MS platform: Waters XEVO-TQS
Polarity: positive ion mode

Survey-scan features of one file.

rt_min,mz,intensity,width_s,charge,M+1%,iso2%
16.38,838.387,7.2e6,41,-,-,-
16.38,606.552,7.0e6,38,-,-,-
16.38,606.168,6.9e6,44,-,-,-
16.38,606.616,6.8e6,32,-,-,-
16.44,606.232,8.5e6,35,-,-,-
16.44,605.976,7.7e6,41,-,-,-
16.44,606.040,7.0e6,44,-,-,-
16.44,606.424,6.8e6,32,-,-,-
16.75,782.893,7.1e6,209,-,-,-
16.80,756.395,1.2e7,231,-,-,-
16.80,756.139,1.1e7,221,-,-,-
16.80,755.947,9.2e6,237,-,-,-
16.86,756.011,1.1e7,244,-,-,-
16.86,784.621,8.3e6,247,-,-,-
16.91,757.163,6.7e6,199,-,-,-
16.96,784.237,8.9e6,234,-,-,-
16.96,847.667,7.9e6,25,-,-,-
16.96,848.308,7.0e6,57,-,-,-
16.96,848.051,6.9e6,25,-,-,-
17.07,742.441,7.0e6,66,-,-,-
17.07,782.957,6.4e6,231,-,-,-
17.12,782.445,1.1e7,221,-,-,-
17.12,756.331,1.1e7,244,-,-,-
17.12,784.302,9.6e6,231,-,-,-
17.17,782.701,8.5e6,244,-,-,-
17.17,782.829,7.3e6,218,-,-,-
17.17,756.907,6.7e6,206,-,-,-
17.23,756.523,1.2e7,244,-,-,-
17.23,756.587,1.0e7,231,-,-,-
17.23,784.110,7.8e6,225,-,-,-
17.23,783.917,6.8e6,231,-,-,-
17.28,783.341,6.7e6,221,-,-,-
17.33,784.494,8.7e6,234,-,-,-
17.33,757.291,6.8e6,209,-,-,-
17.44,782.317,1.2e7,215,-,-,-
17.44,783.277,7.3e6,215,-,-,-
17.49,756.459,1.3e7,240,-,-,-
17.49,756.651,1.0e7,209,-,-,-
17.49,782.637,1.0e7,247,-,-,-
17.49,756.779,7.9e6,221,-,-,-
17.49,784.045,7.8e6,247,-,-,-
17.49,784.686,6.7e6,202,-,-,-
17.54,782.509,1.1e7,253,-,-,-
17.54,781.933,7.7e6,221,-,-,-
17.54,131.878,6.4e6,149,-,-,-
17.54,757.227,6.4e6,221,-,-,-
17.60,755.883,8.2e6,218,-,-,-
17.60,756.715,8.2e6,225,-,-,-
17.60,784.750,7.3e6,152,-,-,-
17.60,757.099,7.2e6,218,-,-,-
17.60,783.533,6.4e6,218,-,-,-
17.70,782.765,8.7e6,237,-,-,-
17.70,783.981,8.1e6,199,-,-,-
17.75,757.483,6.6e6,193,-,-,-
17.75,125.092,6.6e6,149,-,-,-
17.81,784.429,8.8e6,247,-,-,-
17.81,278.997,6.9e6,253,-,-,-
17.86,782.573,1.0e7,244,-,-,-
17.86,575.892,6.8e6,79,-,-,-
17.91,784.365,8.5e6,212,-,-,-
17.96,781.997,8.4e6,247,-,-,-
17.96,756.843,7.5e6,221,-,-,-
17.96,279.061,7.3e6,266,-,-,-
17.96,132.326,7.1e6,158,-,-,-
18.02,756.459,1.3e7,240,-,-,-
18.02,756.075,1.1e7,231,-,-,-
18.02,782.381,1.1e7,250,-,-,-
18.07,247.180,1.1e7,256,-,-,-
18.07,305.308,7.8e6,221,-,-,-
18.07,783.085,7.3e6,187,-,-,-
18.07,304.796,6.6e6,187,-,-,-
18.12,756.203,1.2e7,237,-,-,-
18.12,279.189,7.0e6,228,-,-,-
18.17,135.719,3.4e7,161,-,-,-
18.17,135.591,2.1e7,161,-,-,-
18.17,782.253,1.1e7,266,-,-,-
18.17,228.294,7.0e6,51,-,-,-
18.17,278.869,6.5e6,234,-,-,-
18.23,135.847,4.4e7,161,-,-,-
18.23,784.558,7.8e6,228,-,-,-
18.23,757.355,6.8e6,202,-,-,-
18.23,279.253,6.7e6,234,-,-,-
18.23,304.732,6.4e6,177,-,-,-
18.28,136.232,4.2e7,180,-,-,-
18.28,135.655,3.2e7,152,-,-,-
18.28,132.070,7.9e6,193,-,-,-
18.28,305.244,7.7e6,313,-,-,-
18.33,136.360,2.6e7,171,-,-,-
18.33,756.267,1.2e7,228,-,-,-
18.33,247.308,8.7e6,196,-,-,-
18.33,132.006,7.7e6,174,-,-,-
18.33,132.134,7.5e6,177,-,-,-
18.33,278.805,7.3e6,196,-,-,-
18.33,131.942,6.5e6,139,-,-,-
18.33,304.924,6.4e6,215,-,-,-
18.39,784.173,7.9e6,221,-,-,-
18.39,783.405,6.5e6,215,-,-,-
18.39,131.814,6.5e6,168,-,-,-
18.44,136.104,5.2e7,161,-,-,-
18.44,135.911,4.7e7,158,-,-,-
18.44,135.783,4.1e7,168,-,-,-
18.44,136.296,3.8e7,165,-,-,-
18.44,150.189,1.4e7,196,-,-,-
18.49,135.975,4.4e7,171,-,-,-
18.49,150.317,1.3e7,183,-,-,-
18.49,247.052,1.2e7,225,-,-,-
18.49,132.198,8.3e6,187,-,-,-
18.49,305.372,7.8e6,266,-,-,-
18.49,278.933,7.8e6,234,-,-,-
18.49,136.872,7.0e6,76,-,-,-
18.54,150.125,1.3e7,212,-,-,-
18.54,149.932,1.3e7,218,-,-,-
18.54,247.244,1.2e7,209,-,-,-
18.54,149.868,1.2e7,225,-,-,-
18.54,782.125,1.0e7,218,-,-,-
18.54,246.732,9.1e6,253,-,-,-
18.54,279.125,7.0e6,250,-,-,-
18.60,136.040,4.7e7,161,-,-,-
18.60,136.424,1.6e7,161,-,-,-
18.60,246.924,1.0e7,263,-,-,-
18.60,246.988,9.8e6,294,-,-,-
18.60,783.597,6.5e6,183,-,-,-
18.60,312.158,6.4e6,127,-,-,-
18.65,135.527,8.2e6,139,-,-,-
18.70,149.740,1.2e7,212,-,-,-
18.70,226.181,7.2e6,206,-,-,-
18.70,136.488,7.2e6,114,-,-,-
18.70,132.262,6.4e6,202,-,-,-
18.81,136.168,4.5e7,161,-,-,-
18.81,246.860,1.1e7,263,-,-,-
18.81,303.708,7.1e6,244,-,-,-
18.81,247.372,6.9e6,228,-,-,-
18.86,782.189,1.1e7,244,-,-,-
18.86,782.061,9.9e6,269,-,-,-
18.91,305.436,7.2e6,206,-,-,-
19.07,150.381,9.4e6,183,-,-,-
19.07,225.861,7.1e6,256,-,-,-
19.18,246.796,9.6e6,304,-,-,-
19.23,150.253,1.3e7,180,-,-,-
19.23,246.668,8.3e6,225,-,-,-
19.23,304.860,6.4e6,221,-,-,-
19.28,149.804,1.1e7,193,-,-,-
19.39,150.060,1.6e7,212,-,-,-
19.39,124.323,1.1e7,275,-,-,-
19.44,225.925,7.0e6,215,-,-,-
19.49,225.989,8.1e6,250,-,-,-
19.49,124.387,7.4e6,237,-,-,-
19.55,226.117,7.5e6,234,-,-,-
19.55,122.211,6.5e6,38,-,-,-
19.65,149.996,1.3e7,215,-,-,-
19.70,247.116,1.1e7,304,-,-,-
19.70,225.797,6.6e6,190,-,-,-
19.76,149.676,9.4e6,177,-,-,-
19.81,123.811,1.1e7,329,-,-,-
19.86,124.131,1.3e7,263,-,-,-
19.86,227.846,6.5e6,38,-,-,-
19.92,124.259,1.2e7,266,-,-,-
19.92,123.683,8.6e6,269,-,-,-
19.92,202.302,6.8e6,161,-,-,-
19.92,304.988,6.4e6,180,-,-,-
20.07,226.053,7.3e6,288,-,-,-
20.13,305.116,6.7e6,440,-,-,-
20.13,226.245,6.5e6,218,-,-,-
20.18,147.179,7.3e6,117,-,-,-
20.18,146.795,6.9e6,120,-,-,-
20.18,154.798,6.4e6,19,-,-,-
20.23,122.082,7.3e6,282,-,-,-
20.28,81.235,1.1e7,114,-,-,-
20.28,154.990,7.3e6,142,-,-,-
20.39,146.987,7.5e6,161,-,-,-
20.44,81.747,1.2e7,92,-,-,-
20.50,81.427,1.4e7,101,-,-,-
20.55,144.491,7.3e6,101,-,-,-
20.55,228.102,6.4e6,16,-,-,-
20.60,81.363,1.4e7,117,-,-,-
20.60,81.683,1.3e7,108,-,-,-
20.60,124.003,1.2e7,301,-,-,-
20.60,121.762,7.5e6,22,-,-,-
20.60,203.198,7.3e6,130,-,-,-
20.65,81.491,1.3e7,114,-,-,-
20.65,144.555,9.4e6,174,-,-,-
20.65,122.146,7.2e6,130,-,-,-
20.65,146.667,7.1e6,95,-,-,-
20.65,208.640,7.0e6,25,-,-,-
20.65,147.051,6.9e6,133,-,-,-
20.71,144.747,1.5e7,193,-,-,-
20.71,144.939,1.4e7,206,-,-,-
20.71,81.171,1.0e7,117,-,-,-
20.71,123.747,9.6e6,304,-,-,-
20.71,202.878,8.3e6,272,-,-,-
20.71,207.680,6.8e6,35,-,-,-
20.71,223.237,6.8e6,85,-,-,-
20.71,155.118,6.7e6,54,-,-,-
20.71,146.923,6.6e6,212,-,-,-
20.76,146.859,7.1e6,95,-,-,-
20.76,138.600,7.0e6,66,-,-,-
20.76,122.211,6.8e6,57,-,-,-
20.81,81.811,1.2e7,92,-,-,-
20.81,202.942,7.6e6,244,-,-,-
20.81,203.838,7.1e6,47,-,-,-
20.81,121.954,7.0e6,51,-,-,-
20.86,81.299,1.3e7,98,-,-,-
20.86,139.241,9.0e6,342,-,-,-
20.86,81.107,8.4e6,85,-,-,-
20.86,305.052,7.6e6,304,-,-,-
20.86,147.115,7.5e6,98,-,-,-
20.86,98.009,7.3e6,184,-,-,-
20.86,142.314,7.1e6,266,-,-,-
20.86,222.660,7.0e6,38,-,-,-
20.92,140.777,8.0e6,244,-,-,-
20.92,98.202,7.5e6,114,-,-,-
20.92,138.664,7.0e6,259,-,-,-
20.92,145.323,6.7e6,66,-,-,-
20.92,141.225,6.7e6,70,-,-,-
20.97,81.555,1.3e7,98,-,-,-
20.97,81.619,1.3e7,120,-,-,-
20.97,162.673,7.3e6,120,-,-,-
20.97,204.030,7.1e6,120,-,-,-
20.97,202.814,6.8e6,244,-,-,-
21.02,138.728,8.0e6,332,-,-,-
21.08,199.677,7.8e6,215,-,-,-
21.08,246.860,7.1e6,41,-,-,-
21.08,199.613,7.0e6,92,-,-,-
21.08,187.001,6.5e6,120,-,-,-
21.13,187.065,6.6e6,66,-,-,-
21.13,163.185,6.5e6,168,-,-,-
21.13,201.470,6.5e6,35,-,-,-
21.13,98.138,6.5e6,155,-,-,-
21.13,186.809,6.4e6,60,-,-,-
21.18,203.966,7.2e6,38,-,-,-
21.18,158.960,7.2e6,152,-,-,-
21.18,97.881,6.9e6,190,-,-,-
21.18,122.018,6.5e6,168,-,-,-
21.23,305.308,7.8e6,35,-,-,-
21.29,145.259,1.1e7,199,-,-,-
21.29,159.536,7.1e6,171,-,-,-
21.29,203.774,6.5e6,38,-,-,-
21.34,203.134,6.8e6,256,-,-,-
21.39,139.433,8.8e6,114,-,-,-
21.39,158.447,7.1e6,221,-,-,-
21.39,325.857,7.0e6,108,-,-,-
21.39,143.082,6.9e6,47,-,-,-
21.50,139.305,7.5e6,174,-,-,-
21.50,155.054,7.1e6,79,-,-,-
21.55,160.240,7.1e6,199,-,-,-
21.55,204.095,7.0e6,47,-,-,-
21.55,140.713,6.4e6,16,-,-,-
21.60,97.945,6.9e6,215,-,-,-
21.66,201.406,7.4e6,101,-,-,-
21.76,98.074,6.9e6,108,-,-,-
21.76,97.689,6.7e6,66,-,-,-
21.81,323.809,6.4e6,139,-,-,-
22.34,322.208,6.4e6,19,-,-,-
22.45,321.504,6.7e6,89,-,-,-
22.55,304.732,6.9e6,82,-,-,-
22.82,183.416,6.4e6,66,-,-,-
22.97,139.433,6.7e6,111,-,-,-
23.03,161.841,7.2e6,82,-,-,-
23.50,186.745,7.0e6,32,-,-,-
24.40,210.112,6.7e6,38,-,-,-
